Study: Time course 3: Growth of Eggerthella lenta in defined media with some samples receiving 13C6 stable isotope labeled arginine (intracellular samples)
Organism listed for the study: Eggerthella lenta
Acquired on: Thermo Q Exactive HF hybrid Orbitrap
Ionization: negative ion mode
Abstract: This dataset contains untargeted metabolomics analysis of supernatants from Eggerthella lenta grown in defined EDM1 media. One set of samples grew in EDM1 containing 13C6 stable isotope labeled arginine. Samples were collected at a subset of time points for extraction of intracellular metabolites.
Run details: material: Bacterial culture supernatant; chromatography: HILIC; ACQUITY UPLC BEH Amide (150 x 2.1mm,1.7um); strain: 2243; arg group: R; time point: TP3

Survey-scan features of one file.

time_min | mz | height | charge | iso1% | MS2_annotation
1.30 | 100.934 | 7.6e5 | - | - |
1.30 | 241.914 | 3.4e5 | - | - |
1.31 | 68.996 | 1.3e7 | 1 | 1 |
1.31 | 299.919 | 1.0e6 | - | - |
1.31 | 112.981 | 4.3e5 | - | - |
1.33 | 116.929 | 5.6e5 | - | - |
1.33 | 212.911 | 2.7e5 | - | - |
1.35 | 112.986 | 8.7e7 | 1 | 2 |
1.35 | 226.979 | 5.1e6 | 1 | 5 | C4HF6O4-
1.35 | 242.176 | 3.4e6 | 1 | 15 |
1.35 | 394.891 | 1.5e6 | 1 | 7 |
1.35 | 248.961 | 1.4e6 | 1 | 4 | C4F6NaO4-
1.35 | 309.901 | 6.2e5 | 1 | 11 |
1.35 | 343.894 | 5.5e5 | - | - |
1.35 | 316.875 | 3.3e5 | - | - |
1.35 | 69.006 | 2.8e5 | - | - |
1.35 | 326.904 | 2.1e5 | - | - |
1.36 | 61.988 | 8.5e5 | - | - |
1.36 | 258.916 | 2.6e5 | - | - |
1.37 | 100.934 | 6.6e5 | - | - |
1.37 | 128.035 | 6.1e5 | - | - |
1.38 | 228.161 | 5.2e5 | 1 | 12 |
1.38 | 112.962 | 4.8e5 | - | - |
1.43 | 214.145 | 3.4e5 | - | - |
1.44 | 187.098 | 9.4e5 | 1 | 9 |
1.45 | 105.990 | 4.4e5 | - | - |
1.49 | 61.988 | 1.6e6 | - | - |
1.51 | 138.056 | 2.5e5 | - | - |
1.52 | 117.019 | 6.9e5 | - | - |
1.54 | 117.056 | 5.9e5 | 1 | 5 |
1.55 | 132.868 | 4.6e5 | - | - |
1.56 | 100.934 | 3.7e5 | - | - |
1.56 | 173.082 | 3.4e5 | 1 | 9 |
1.61 | 186.114 | 2.0e6 | 1 | 9 |
1.62 | 61.988 | 1.8e6 | - | - |
1.62 | 117.019 | 6.7e5 | - | - |
1.63 | 82.954 | 5.3e5 | - | - |
1.63 | 134.865 | 3.3e5 | - | - |
1.64 | 61.988 | 1.7e6 | - | - |
1.68 | 61.988 | 1.5e6 | - | - |
1.68 | 131.071 | 1.2e6 | 1 | 6 | C6H11O3-
1.70 | 61.988 | 1.4e6 | - | - |
1.72 | 165.019 | 7.6e5 | 1 | 9 |
1.72 | 132.868 | 4.0e5 | - | - |
1.72 | 159.066 | 2.2e5 | 1 | 7 |
1.74 | 61.988 | 1.7e6 | - | - |
1.74 | 117.019 | 6.1e5 | - | - |
1.75 | 116.035 | 4.4e5 | - | - |
1.76 | 137.036 | 3.5e5 | 1 | 8 | C6H5N2O2-
1.89 | 165.056 | 6.3e5 | 1 | 10 | 3-phenyllactic acid, C9H10O3 [M-H]-
1.89 | 117.019 | 6.0e5 | - | - |
1.94 | 244.138 | 9.4e5 | 1 | 11 |
1.95 | 117.019 | 5.9e5 | - | - |
1.95 | 116.035 | 4.1e5 | - | - |
2.00 | 61.988 | 2.7e6 | - | - |
2.00 | 110.976 | 4.0e5 | - | - |
2.02 | 61.988 | 3.7e6 | - | - |
2.03 | 145.051 | 3.1e5 | 1 | 9 |
2.05 | 168.887 | 4.3e5 | - | - |
2.05 | 100.934 | 4.2e5 | - | - |
2.05 | 212.885 | 2.4e5 | - | - |
2.07 | 241.899 | 1.6e7 | - | - |
2.07 | 243.899 | 6.4e6 | - | - |
2.07 | 214.880 | 4.0e6 | - | - |
2.07 | 91.004 | 2.8e6 | - | - |
2.07 | 245.895 | 2.6e6 | 1 | 4 |
2.07 | 195.906 | 1.4e6 | 1 | 2 |
2.07 | 216.877 | 1.2e6 | 1 | 2 |
2.07 | 239.904 | 1.0e6 | - | - |
2.07 | 240.902 | 7.8e5 | - | - |
2.07 | 117.019 | 6.7e5 | - | - |
2.07 | 224.909 | 4.9e5 | - | - |
2.07 | 248.922 | 4.9e5 | - | - |
2.07 | 207.919 | 4.7e5 | - | - |
2.07 | 146.966 | 4.7e5 | - | - |
2.07 | 116.035 | 4.6e5 | - | - |
2.07 | 242.900 | 3.0e5 | - | - |
2.07 | 244.897 | 2.6e5 | - | - |
2.07 | 103.920 | 2.2e5 | - | - |
2.07 | 226.909 | 2.1e5 | - | - |
2.10 | 61.988 | 7.2e6 | 1 | 0 |
2.15 | 116.035 | 4.5e5 | - | - |
2.17 | 61.988 | 2.6e6 | - | - |
2.22 | 171.012 | 4.1e5 | 1 | 8 | C7H7O3S-
2.27 | 117.019 | 6.5e5 | - | - |
2.27 | 116.035 | 4.2e5 | - | - |
2.31 | 117.019 | 4.9e5 | - | - |
2.33 | 61.988 | 2.7e6 | - | - |
2.33 | 129.056 | 3.5e5 | - | - |
2.33 | 134.865 | 2.9e5 | - | - |
2.36 | 111.020 | 1.5e7 | 1 | 5 |
2.36 | 169.018 | 2.0e5 | - | - |
2.37 | 61.988 | 3.2e6 | - | - |
2.37 | 116.929 | 5.5e5 | - | - |
2.37 | 116.035 | 4.8e5 | - | - |
2.37 | 105.990 | 3.9e5 | - | - |
2.37 | 100.934 | 3.5e5 | - | - |
2.37 | 68.996 | 2.6e5 | - | - |
2.37 | 173.926 | 2.3e5 | - | - |
2.38 | 91.004 | 2.7e6 | - | - |
2.38 | 128.035 | 4.7e5 | - | - |
2.39 | 61.988 | 2.9e6 | - | - |
2.42 | 129.056 | 5.4e5 | - | - |
2.46 | 61.988 | 1.9e6 | - | - |
2.46 | 255.822 | 2.0e5 | - | - |
2.47 | 91.004 | 2.7e6 | - | - |
2.47 | 115.921 | 5.1e5 | - | - |
2.51 | 117.019 | 6.6e5 | - | - |
2.51 | 116.035 | 4.6e5 | - | - |
2.51 | 100.934 | 3.2e5 | - | - |
2.61 | 115.921 | 4.4e5 | - | - |
2.64 | 111.020 | 2.7e5 | - | - |
2.66 | 131.035 | 2.2e5 | - | - |
2.67 | 61.988 | 2.2e6 | - | - |
2.69 | 68.996 | 2.2e5 | - | - |
2.72 | 91.004 | 2.5e6 | - | - |
2.72 | 111.020 | 2.1e5 | - | - |
2.73 | 133.012 | 3.5e5 | - | - |
2.75 | 91.004 | 2.5e6 | - | - |
2.80 | 105.017 | 6.8e5 | - | - |
2.80 | 133.012 | 4.2e5 | - | - |
2.80 | 104.021 | 3.3e5 | - | - |
2.81 | 205.014 | 8.3e5 | 1 | 2 |
2.81 | 204.018 | 6.3e5 | 1 | 2 |
2.81 | 135.011 | 5.2e5 | 1 | 3 |
2.81 | 89.005 | 4.1e5 | - | - |
2.82 | 100.934 | 2.4e5 | - | - |
2.83 | 91.004 | 2.5e6 | - | - |
2.93 | 117.019 | 6.2e5 | - | - |
2.93 | 116.035 | 4.1e5 | - | - |
2.93 | 100.934 | 2.5e5 | - | - |
2.95 | 91.004 | 2.6e6 | - | - |
2.95 | 112.986 | 2.0e6 | - | - |
2.95 | 61.988 | 2.0e6 | - | - |
3.05 | 61.988 | 1.4e6 | - | - |
3.05 | 117.020 | 3.5e5 | - | - |
3.05 | 100.934 | 2.4e5 | - | - |
3.07 | 61.988 | 1.7e6 | - | - |
3.10 | 91.004 | 2.8e6 | - | - |
3.10 | 61.988 | 1.9e6 | - | - |
3.10 | 116.035 | 3.5e5 | - | - |
3.10 | 68.996 | 2.0e5 | - | - |
3.17 | 116.035 | 3.8e5 | - | - |
3.17 | 100.934 | 2.6e5 | - | - |
3.23 | 117.019 | 4.9e5 | - | - |
3.30 | 91.004 | 2.5e6 | - | - |
3.30 | 100.934 | 3.0e5 | - | - |
3.35 | 115.921 | 5.4e5 | - | - |
3.42 | 61.988 | 1.8e6 | - | - |
3.49 | 100.934 | 2.4e5 | - | - |
3.51 | 116.035 | 3.7e5 | - | - |
3.53 | 91.004 | 2.9e6 | - | - |
3.53 | 61.988 | 1.9e6 | - | - |
3.53 | 105.990 | 3.9e5 | - | - |
3.54 | 68.996 | 2.2e5 | - | - |
3.60 | 61.988 | 1.8e6 | - | - |
3.60 | 115.921 | 5.9e5 | - | - |
3.62 | 68.996 | 2.0e5 | - | - |
3.63 | 116.035 | 3.8e5 | - | - |
3.69 | 61.988 | 1.8e6 | - | - |
3.70 | 91.004 | 2.7e6 | - | - |
3.77 | 100.934 | 3.1e5 | - | - |
3.78 | 117.019 | 3.7e6 | 1 | 4 |
3.78 | 61.988 | 1.7e6 | - | - |
3.86 | 91.004 | 2.5e6 | - | - |
3.97 | 61.988 | 1.7e6 | - | - |
3.97 | 89.025 | 9.0e5 | 1 | 4 |
3.97 | 115.921 | 5.9e5 | - | - |
3.98 | 116.035 | 4.0e5 | - | - | C4H6NO3-
3.98 | 105.989 | 3.9e5 | - | - |
3.98 | 255.822 | 3.0e5 | - | - |
3.98 | 257.819 | 3.0e5 | - | - |
4.03 | 116.035 | 3.7e5 | - | - | C4H6NO3-
4.03 | 68.996 | 3.1e5 | - | - |
4.03 | 100.934 | 2.9e5 | - | - |
4.04 | 91.004 | 2.7e6 | - | - |
4.04 | 112.986 | 2.7e6 | - | - |
4.04 | 61.988 | 1.5e6 | - | - |
4.04 | 105.990 | 3.8e5 | - | - |
4.04 | 140.986 | 2.3e5 | - | - |
4.07 | 68.996 | 3.3e5 | - | - |
4.17 | 61.988 | 1.9e6 | - | - |
4.18 | 91.004 | 2.6e6 | - | - |
4.18 | 117.019 | 6.6e5 | - | - |
4.18 | 68.996 | 2.8e5 | - | - |
4.20 | 231.811 | 2.0e5 | 1 | 5 |
4.22 | 233.808 | 2.4e5 | - | - |
4.22 | 100.934 | 2.0e5 | - | - |
4.27 | 61.988 | 1.9e6 | - | - |
4.27 | 329.191 | 6.0e5 | 1 | 19 |
4.27 | 254.016 | 2.2e5 | - | - |
4.28 | 235.926 | 7.6e5 | - | - |
4.30 | 61.988 | 1.8e6 | - | - |
4.33 | 117.019 | 6.6e5 | - | - |
4.41 | 132.868 | 3.8e5 | - | - |
4.41 | 68.996 | 2.2e5 | - | - |
4.42 | 61.988 | 1.9e6 | - | - |
4.47 | 61.988 | 2.0e6 | - | - |
4.51 | 61.988 | 2.0e6 | - | - |
4.51 | 89.025 | 3.7e5 | - | - |
4.51 | 68.996 | 2.2e5 | - | - |
4.52 | 116.929 | 3.2e5 | - | - |
4.53 | 117.019 | 6.5e5 | - | - |
4.53 | 243.899 | 4.9e5 | - | - |
4.54 | 168.887 | 2.2e5 | - | - |
4.56 | 61.988 | 2.0e6 | - | - |
4.56 | 89.025 | 3.3e5 | - | - |
4.63 | 214.880 | 2.5e6 | 1 | 3 |
4.63 | 112.986 | 1.9e6 | - | - |
4.63 | 132.868 | 5.7e5 | - | - |
4.63 | 105.989 | 4.6e5 | - | - |
4.63 | 224.909 | 3.2e5 | - | - |
4.63 | 68.996 | 2.2e5 | - | - |
4.64 | 241.899 | 1.5e6 | - | - |
4.64 | 117.019 | 6.2e5 | - | - |
4.64 | 116.035 | 4.8e5 | - | - |
4.65 | 89.025 | 2.9e5 | - | - |
4.68 | 61.988 | 2.2e6 | - | - |
4.74 | 91.004 | 2.6e6 | - | - |
4.75 | 61.988 | 2.0e6 | - | - |
4.75 | 117.019 | 5.7e5 | - | - |
4.80 | 61.988 | 1.6e6 | - | - |
4.85 | 312.095 | 2.8e5 | 1 | 15 |
4.85 | 189.932 | 2.2e5 | - | - |
4.87 | 117.020 | 5.8e5 | - | - |
4.90 | 89.025 | 2.0e5 | - | - |
5.03 | 132.868 | 6.4e5 | - | - |
5.03 | 116.929 | 2.7e5 | - | - |
5.06 | 91.004 | 3.1e6 | - | - |
5.06 | 61.988 | 2.0e6 | - | - |
5.06 | 197.890 | 2.9e5 | - | - |
5.16 | 61.988 | 1.7e6 | - | - |
5.21 | 91.004 | 2.9e6 | - | - |
5.21 | 132.868 | 6.7e5 | - | - |
5.22 | 105.989 | 3.6e5 | - | - |
5.25 | 61.988 | 1.8e6 | - | - |
5.26 | 116.929 | 2.4e5 | - | - |
5.27 | 116.035 | 5.7e5 | - | - | C4H6NO3-
5.28 | 105.989 | 3.3e5 | - | - |
5.30 | 61.988 | 1.7e6 | - | - |
5.31 | 91.004 | 3.1e6 | - | - |
5.34 | 160.842 | 6.7e5 | - | - |
5.37 | 116.929 | 2.2e5 | - | - |
5.42 | 91.004 | 2.7e6 | - | - |
5.42 | 116.035 | 5.5e5 | - | - | C4H6NO3-
5.44 | 61.988 | 1.6e6 | - | - |
5.47 | 91.004 | 2.8e6 | - | - |
5.54 | 91.004 | 2.9e6 | - | - |
5.54 | 132.868 | 6.7e5 | - | - |
5.55 | 61.988 | 1.8e6 | - | - |
5.55 | 116.035 | 6.3e5 | - | - | C4H6NO3-
5.55 | 116.929 | 2.2e5 | - | - |
5.58 | 91.004 | 2.7e6 | - | - |
5.58 | 61.988 | 1.7e6 | - | - |
5.63 | 61.988 | 1.9e6 | - | - |
5.65 | 160.842 | 9.2e5 | - | - |
5.66 | 61.988 | 1.9e6 | - | - |
5.70 | 61.988 | 1.9e6 | - | - |
5.75 | 61.988 | 1.8e6 | - | - |
5.77 | 220.101 | 6.8e5 | 1 | 9 | C9H18NO3S-
5.78 | 61.988 | 2.0e6 | - | - |
5.78 | 116.035 | 5.9e5 | - | - | C4H6NO3-
5.80 | 91.004 | 2.8e6 | - | - |
5.80 | 116.929 | 2.1e5 | - | - |
5.86 | 61.988 | 1.7e6 | - | - |
5.91 | 61.988 | 2.0e6 | - | - |
5.92 | 116.035 | 5.7e5 | - | - | C4H6NO3-
5.95 | 91.004 | 3.0e6 | - | - |
5.95 | 61.988 | 2.2e6 | - | - |
6.02 | 91.004 | 2.4e6 | - | - |
6.07 | 61.988 | 2.2e6 | - | - |
6.17 | 132.868 | 7.4e5 | - | - |
6.19 | 91.004 | 3.0e6 | - | - |
6.19 | 61.988 | 2.2e6 | - | - |
6.19 | 112.986 | 1.2e6 | - | - |
6.19 | 146.966 | 9.9e5 | - | - |
6.19 | 146.939 | 6.7e5 | - | - |
6.19 | 116.035 | 5.7e5 | - | - | C4H6NO3-
6.21 | 61.988 | 2.0e6 | - | - |
6.30 | 61.988 | 2.0e6 | - | - |
6.36 | 61.988 | 2.1e6 | - | - |
6.46 | 61.988 | 1.7e6 | - | - |
6.48 | 61.988 | 2.0e6 | - | - |
6.49 | 91.004 | 2.9e6 | - | - |
6.51 | 61.988 | 2.1e6 | - | - |
6.51 | 136.863 | 3.3e5 | - | - |
6.54 | 134.865 | 9.4e5 | - | - |
6.54 | 116.035 | 5.7e5 | - | - | C4H6NO3-
6.56 | 187.861 | 6.1e6 | 1 | 2 |
6.56 | 132.868 | 1.1e6 | - | - |
6.56 | 214.880 | 1.0e6 | - | - |
6.56 | 191.855 | 5.2e5 | 1 | 2 |
6.56 | 141.868 | 5.0e5 | - | - |
6.56 | 185.866 | 3.8e5 | - | - |
6.56 | 216.877 | 3.1e5 | - | - |
6.56 | 143.865 | 2.9e5 | - | - |
6.56 | 172.868 | 2.6e5 | - | - |
6.56 | 126.881 | 2.5e5 | - | - |
6.56 | 180.900 | 2.3e5 | - | - |
6.57 | 170.871 | 4.4e5 | - | - |
6.57 | 315.834 | 3.3e5 | - | - |
6.57 | 265.851 | 2.7e5 | - | - |
6.57 | 317.831 | 2.6e5 | - | - |
6.58 | 161.842 | 2.2e5 | - | - |
6.59 | 91.004 | 3.0e6 | - | - |
6.59 | 92.928 | 8.3e5 | - | - |
6.59 | 197.756 | 5.2e5 | - | - |
6.59 | 94.925 | 5.2e5 | - | - |
6.59 | 181.838 | 2.2e5 | - | - |
6.59 | 199.752 | 2.0e5 | - | - |
6.60 | 96.970 | 2.5e5 | - | - |
6.61 | 297.869 | 5.4e5 | - | - |
6.61 | 197.857 | 5.3e5 | - | - |
6.61 | 195.860 | 4.4e5 | - | - |
6.61 | 199.855 | 2.6e5 | - | - |
6.61 | 263.890 | 2.0e5 | - | - |
6.62 | 255.822 | 1.5e7 | - | - |
6.62 | 256.822 | 9.8e5 | - | - |
6.62 | 299.866 | 4.7e5 | 1 | 8 |
6.62 | 221.843 | 4.2e5 | - | - |
6.63 | 160.842 | 9.2e6 | - | - |
6.63 | 162.839 | 7.9e6 | 1 | 3 |
6.63 | 117.019 | 1.3e6 | - | - |
6.63 | 158.847 | 5.5e5 | - | - |
6.63 | 166.833 | 2.4e5 | - | - |
6.64 | 153.869 | 9.1e6 | - | - |
6.64 | 155.866 | 6.1e6 | - | - |
6.64 | 134.895 | 1.6e6 | - | - |
6.64 | 154.869 | 1.0e6 | - | - |
6.64 | 157.863 | 8.8e5 | - | - |
6.64 | 156.866 | 6.4e5 | - | - |
6.64 | 80.975 | 3.8e5 | - | - |
6.64 | 261.893 | 2.8e5 | - | - |
6.64 | 82.972 | 2.0e5 | - | - |
6.66 | 197.808 | 5.6e7 | 1 | 2 |
6.66 | 195.811 | 4.5e7 | - | - |
6.66 | 257.819 | 1.4e7 | - | - |
6.66 | 201.802 | 6.0e6 | - | - |
6.66 | 259.816 | 4.5e6 | - | - |
6.66 | 172.843 | 3.1e6 | - | - |
6.66 | 193.816 | 2.8e6 | - | - |
6.66 | 128.035 | 1.5e6 | 1 | 5 | C5H6NO3-
6.66 | 176.837 | 1.2e6 | - | - |
6.66 | 116.035 | 1.0e6 | - | - |
6.66 | 258.819 | 9.0e5 | - | - |
6.66 | 253.827 | 8.6e5 | - | - |
6.66 | 219.845 | 7.1e5 | - | - |
6.66 | 261.813 | 5.9e5 | - | - |
6.66 | 203.799 | 5.2e5 | - | - |
6.66 | 151.874 | 4.7e5 | - | - |
6.66 | 199.857 | 3.7e5 | - | - |
6.66 | 175.840 | 3.5e5 | - | - |
6.66 | 260.816 | 3.2e5 | - | - |
6.66 | 199.755 | 3.1e5 | - | - |
6.66 | 174.840 | 3.2e6 | - | - |
6.66 | 196.811 | 9.3e5 | - | - |
6.66 | 173.843 | 3.9e5 | - | - |
6.66 | 192.067 | 2.2e5 | - | - |
6.66 | 130.051 | 2.2e5 | - | - |
6.69 | 92.928 | 4.4e5 | - | - |
6.69 | 94.925 | 3.2e5 | - | - |
6.70 | 164.839 | 3.8e5 | - | - |
6.70 | 162.842 | 3.2e5 | - | - |
6.70 | 203.844 | 2.9e5 | - | - |
6.71 | 205.840 | 4.7e6 | - | - |
6.71 | 207.837 | 4.4e6 | - | - |
6.71 | 209.834 | 1.3e6 | - | - |
6.71 | 115.921 | 6.8e5 | - | - |
6.71 | 197.800 | 3.9e5 | - | - |
6.71 | 127.870 | 3.1e5 | - | - |
6.75 | 413.650 | 6.1e5 | - | - |
6.75 | 411.653 | 5.8e5 | - | - |
6.75 | 415.647 | 4.1e5 | - | - |
6.75 | 161.850 | 4.0e5 | - | - |
6.75 | 163.847 | 4.0e5 | - | - |
6.75 | 409.656 | 2.9e5 | - | - |
6.75 | 115.921 | 2.0e6 | - | - |
6.75 | 125.873 | 5.2e5 | - | - |
6.75 | 119.908 | 4.2e5 | - | - |
6.75 | 297.733 | 4.0e5 | 1 | 13 |
6.75 | 295.736 | 3.6e5 | - | - |
6.75 | 439.685 | 3.0e5 | - | - |
6.75 | 216.854 | 2.9e5 | - | - |
6.75 | 441.682 | 2.7e5 | - | - |
6.75 | 182.871 | 2.6e5 | - | - |
6.75 | 179.841 | 2.1e5 | - | - |
6.77 | 215.869 | 6.7e5 | - | - |
6.77 | 219.845 | 4.4e5 | - | - |
6.77 | 217.866 | 4.3e5 | - | - |
6.77 | 221.843 | 3.2e5 | - | - |
6.78 | 91.004 | 2.8e6 | - | - |
6.78 | 116.929 | 2.6e6 | - | - |
6.78 | 163.897 | 1.0e6 | - | - |
6.78 | 297.869 | 6.6e5 | - | - |
6.78 | 299.866 | 5.7e5 | - | - |
6.78 | 261.893 | 4.5e5 | - | - |
6.78 | 265.851 | 4.1e5 | - | - |
6.78 | 165.894 | 3.9e5 | - | - |
6.78 | 263.890 | 3.5e5 | - | - |
6.78 | 267.848 | 3.1e5 | - | - |
